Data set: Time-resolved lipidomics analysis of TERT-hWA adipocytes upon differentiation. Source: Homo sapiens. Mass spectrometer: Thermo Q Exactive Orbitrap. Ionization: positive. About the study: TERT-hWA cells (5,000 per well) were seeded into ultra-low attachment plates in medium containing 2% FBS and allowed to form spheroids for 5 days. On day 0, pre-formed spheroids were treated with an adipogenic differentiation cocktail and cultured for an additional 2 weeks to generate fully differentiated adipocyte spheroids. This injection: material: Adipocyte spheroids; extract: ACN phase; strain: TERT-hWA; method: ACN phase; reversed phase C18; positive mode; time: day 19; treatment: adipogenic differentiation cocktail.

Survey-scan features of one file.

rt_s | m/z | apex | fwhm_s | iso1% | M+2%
1973 | 648.828 | 1.6e4 | 11 | - | -
1975 | 376.878 | 2.7e4 | 16 | - | -
1975 | 580.841 | 2.6e4 | 11 | - | -
1975 | 273.946 | 1.8e4 | 27 | - | -
1975 | 439.874 | 1.8e4 | 16 | - | -
1975 | 712.822 | 1.7e4 | 11 | - | -
1975 | 720.778 | 1.7e4 | 11 | - | -
1975 | 573.850 | 1.6e4 | 16 | - | -
1975 | 534.867 | 1.6e4 | 13 | - | -
1975 | 832.823 | 1.5e4 | 11 | - | -
1975 | 788.765 | 1.5e4 | 13 | - | -
1975 | 575.849 | 1.3e4 | 11 | - | -
1978 | 384.858 | 3.7e4 | 32 | - | -
1978 | 562.819 | 3.5e4 | 24 | - | -
1978 | 516.815 | 2.8e4 | 22 | - | -
1978 | 686.827 | 2.8e4 | 21 | - | -
1978 | 754.814 | 2.8e4 | 16 | - | -
1978 | 630.807 | 2.7e4 | 21 | - | -
1978 | 588.821 | 2.7e4 | 24 | - | -
1978 | 782.765 | 2.6e4 | 19 | - | -
1978 | 698.794 | 2.6e4 | 19 | - | -
1978 | 584.803 | 2.3e4 | 16 | - | -
1978 | 652.790 | 2.2e4 | 13 | - | -
1978 | 766.780 | 2.2e4 | 13 | - | -
1978 | 850.753 | 2.1e4 | 16 | - | -
1978 | 303.898 | 2.1e4 | 27 | - | -
1978 | 409.922 | 2.0e4 | 21 | - | -
1978 | 822.801 | 2.0e4 | 16 | - | -
1978 | 890.788 | 2.0e4 | 11 | - | -
1978 | 576.846 | 1.9e4 | 27 | - | -
1978 | 918.741 | 1.9e4 | 11 | - | -
1978 | 764.835 | 1.9e4 | 16 | - | -
1978 | 834.766 | 1.7e4 | 13 | - | -
1978 | 507.862 | 1.7e4 | 11 | - | -
1978 | 986.728 | 1.6e4 | 11 | - | -
1978 | 274.943 | 1.5e4 | 38 | - | -
1978 | 437.875 | 1.5e4 | 22 | - | -
1978 | 371.886 | 1.5e4 | 24 | - | -
1978 | 902.753 | 1.3e4 | 11 | - | -
1981 | 646.792 | 4.4e4 | 24 | - | -
1981 | 714.779 | 3.3e4 | 21 | - | -
1981 | 618.840 | 3.2e4 | 24 | - | -
1981 | 448.827 | 3.0e4 | 30 | - | -
1981 | 628.861 | 3.0e4 | 30 | - | -
1981 | 380.840 | 2.8e4 | 43 | - | -
1981 | 312.852 | 2.1e4 | 54 | - | -
1981 | 302.892 | 1.6e4 | 24 | - | -
1981 | 644.834 | 1.5e4 | 19 | - | -
1981 | 564.816 | 1.5e4 | 16 | - | -
1981 | 496.828 | 1.3e4 | 13 | - | -
1981 | 466.880 | 1.3e4 | 24 | - | -
1981 | 838.780 | 1.3e4 | 13 | - | -
1981 | 704.751 | 1.1e4 | 13 | - | -
1981 | 369.888 | 1.0e4 | 11 | - | -
1981 | 445.830 | 8.9e3 | 22 | - | -
1983 | 510.816 | 7.7e4 | 27 | - | -
1983 | 578.804 | 6.1e4 | 24 | - | -
1983 | 414.878 | 4.7e4 | 30 | - | -
1983 | 494.831 | 4.2e4 | 27 | - | -
1983 | 482.865 | 4.2e4 | 30 | - | -
1983 | 550.852 | 4.0e4 | 27 | - | -
1983 | 696.848 | 2.3e4 | 24 | - | -
1983 | 770.793 | 1.7e4 | 27 | - | -
1983 | 458.802 | 1.5e4 | 27 | - | -
1983 | 636.764 | 1.2e4 | 27 | - | -
1983 | 718.779 | 1.1e4 | 11 | - | -
1983 | 370.878 | 1.0e4 | 16 | - | -
1983 | 522.772 | 1.0e4 | 33 | - | -
1983 | 254.176 | 8.0e3 | 25 | - | -
1986 | 346.889 | 5.9e4 | 52 | 16 | -
1986 | 652.749 | 1.8e4 | 25 | - | -
1986 | 692.782 | 1.3e4 | 33 | - | -
1986 | 776.750 | 1.2e4 | 30 | - | -
1986 | 720.737 | 1.2e4 | 22 | - | -
1986 | 526.790 | 1.2e4 | 14 | - | -
1986 | 454.784 | 1.1e4 | 25 | - | -
1986 | 760.769 | 1.1e4 | 16 | - | -
1986 | 540.824 | 1.1e4 | 14 | - | -
1986 | 314.847 | 1.1e4 | 30 | - | -
1986 | 278.161 | 7.5e3 | 22 | - | -
1989 | 420.834 | 3.1e4 | 30 | - | -
1989 | 390.814 | 1.8e4 | 36 | - | -
1989 | 386.796 | 1.5e4 | 71 | - | -
1989 | 262.916 | 1.3e4 | 46 | - | -
1989 | 404.849 | 1.2e4 | 38 | - | -
1989 | 377.842 | 1.1e4 | 38 | - | -
1989 | 330.904 | 1.1e4 | 27 | - | -
1989 | 680.811 | 8.2e3 | 25 | - | -
1991 | 278.902 | 6.5e4 | 57 | 13 | -
1991 | 352.846 | 4.0e4 | 55 | - | -
1991 | 470.892 | 1.4e4 | 60 | - | -
1991 | 376.835 | 1.1e4 | 27 | - | -
1991 | 574.733 | 1.0e4 | 25 | - | -
1991 | 302.160 | 1.0e4 | 63 | - | -
1994 | 270.972 | 2.8e4 | 60 | - | -
1994 | 544.835 | 1.3e4 | 77 | - | -
1994 | 538.879 | 1.1e4 | 38 | - | -
1994 | 472.837 | 1.1e4 | 22 | - | -
1994 | 714.719 | 1.0e4 | 30 | - | -
1994 | 656.748 | 1.0e4 | 33 | - | -
1997 | 330.864 | 3.2e4 | 55 | - | -
1997 | 402.904 | 2.0e4 | 79 | - | -
1997 | 472.796 | 1.3e4 | 49 | - | -
1997 | 612.823 | 1.1e4 | 74 | - | -
1997 | 309.855 | 8.9e3 | 33 | - | -
1997 | 526.768 | 8.2e3 | 36 | - | -
2000 | 482.804 | 1.3e4 | 33 | - | -
2000 | 258.930 | 1.3e4 | 68 | - | -
2000 | 280.899 | 1.1e4 | 36 | - | -
2000 | 251.941 | 9.1e3 | 30 | - | -
2000 | 398.813 | 8.9e3 | 30 | - | -
2000 | 307.248 | 8.8e3 | 14 | - | -
2000 | 332.861 | 7.7e3 | 19 | - | -
2002 | 476.849 | 1.8e4 | 55 | - | -
2002 | 285.891 | 1.2e4 | 60 | - | -
2002 | 404.808 | 1.0e4 | 38 | - | -
2002 | 348.826 | 7.9e3 | 22 | - | -
2002 | 326.987 | 7.7e3 | 17 | - | -
2005 | 351.855 | 1.0e4 | 38 | - | -
2005 | 388.235 | 9.8e3 | 79 | - | -
2008 | 334.916 | 1.6e4 | 49 | - | -
2008 | 726.632 | 1.3e4 | 60 | - | -
2008 | 408.860 | 1.1e4 | 38 | - | -
2008 | 428.798 | 1.0e4 | 33 | - | -
2008 | 283.868 | 1.0e4 | 38 | - | -
2008 | 280.176 | 9.6e3 | 25 | - | -
2008 | 374.219 | 8.8e3 | 36 | - | -
2008 | 329.325 | 8.4e3 | 22 | - | -
2011 | 256.088 | 1.1e4 | 71 | - | -
2011 | 296.875 | 9.1e3 | 52 | - | -
2011 | 442.884 | 8.7e3 | 27 | - | -
2013 | 660.685 | 1.2e4 | 57 | - | -
2013 | 704.649 | 1.1e4 | 71 | - | -
2013 | 316.929 | 1.1e4 | 35 | - | -
2013 | 260.002 | 9.6e3 | 35 | - | -
2013 | 274.238 | 8.7e3 | 36 | - | -
2013 | 280.839 | 8.6e3 | 14 | - | -
2016 | 652.688 | 8.2e3 | 27 | - | -
2019 | 292.943 | 1.5e4 | 82 | - | -
2019 | 622.739 | 1.3e4 | 66 | - | -
2019 | 624.733 | 1.2e4 | 47 | - | -
2019 | 358.223 | 1.1e4 | 115 | - | -
2021 | 379.938 | 1.6e4 | 87 | - | -
2021 | 360.906 | 1.1e4 | 63 | - | -
2021 | 356.850 | 1.0e4 | 79 | - | -
2021 | 636.704 | 9.9e3 | 88 | - | -
2024 | 556.708 | 1.1e4 | 74 | - | -
2024 | 497.833 | 9.4e3 | 27 | - | -
2024 | 282.192 | 9.2e3 | 41 | - | -
2024 | 428.779 | 8.7e3 | 33 | - | -
2024 | 388.343 | 7.7e3 | 22 | - | -
2027 | 498.783 | 1.5e4 | 68 | - | -
2027 | 416.908 | 1.4e4 | 85 | - | -
2027 | 439.830 | 1.4e4 | 79 | - | -
2027 | 433.820 | 1.2e4 | 79 | - | -
2027 | 316.003 | 1.1e4 | 35 | - | -
2027 | 372.239 | 9.1e3 | 66 | - | -
2027 | 453.801 | 9.0e3 | 22 | - | -
2030 | 376.821 | 1.1e4 | 57 | - | -
2030 | 266.233 | 7.7e3 | 27 | - | -
2032 | 566.771 | 1.7e4 | 96 | - | -
2032 | 646.730 | 1.2e4 | 60 | - | -
2032 | 504.747 | 1.1e4 | 76 | - | -
2032 | 368.265 | 1.0e4 | 79 | - | -
2032 | 348.837 | 9.4e3 | 19 | - | -
2032 | 332.017 | 8.1e3 | 14 | - | -
2035 | 338.925 | 1.7e4 | 87 | - | -
2035 | 578.691 | 1.1e4 | 63 | - | -
2035 | 329.889 | 1.0e4 | 38 | - | -
2035 | 345.861 | 7.9e3 | 33 | - | -
2038 | 600.673 | 1.0e4 | 49 | - | -
2038 | 491.311 | 9.9e3 | 24 | - | -
2038 | 385.813 | 9.7e3 | 38 | - | -
2038 | 455.803 | 9.1e3 | 33 | - | -
2038 | 418.245 | 7.6e3 | 41 | - | -
2041 | 315.909 | 1.1e4 | 79 | - | -
2041 | 618.776 | 1.1e4 | 85 | - | -
2041 | 638.703 | 1.1e4 | 52 | - | -
2041 | 698.733 | 1.0e4 | 30 | - | -
2041 | 414.776 | 1.0e4 | 76 | - | -
2041 | 342.228 | 9.9e3 | 68 | - | -
2041 | 594.717 | 9.4e3 | 46 | - | -
2041 | 511.780 | 9.3e3 | 33 | - | -
2041 | 389.947 | 8.9e3 | 35 | - | -
2041 | 330.020 | 8.4e3 | 30 | - | -
2041 | 278.197 | 8.4e3 | 68 | - | -
2041 | 355.290 | 8.3e3 | 55 | - | -
2043 | 696.788 | 1.1e4 | 93 | - | -
2043 | 341.862 | 9.7e3 | 46 | - | -
2046 | 634.758 | 1.3e4 | 68 | - | -
2046 | 402.250 | 9.6e3 | 63 | - | -
2046 | 376.270 | 9.1e3 | 57 | - | -
2046 | 352.249 | 8.5e3 | 14 | - | -
2049 | 702.745 | 9.6e3 | 60 | - | -
2049 | 776.750 | 9.3e3 | 25 | - | -
2051 | 582.743 | 1.3e4 | 68 | - | -
2051 | 656.747 | 1.2e4 | 19 | - | -
2051 | 688.683 | 1.1e4 | 63 | - | -
2051 | 568.714 | 9.9e3 | 44 | - | -
2054 | 342.963 | 1.2e4 | 79 | - | -
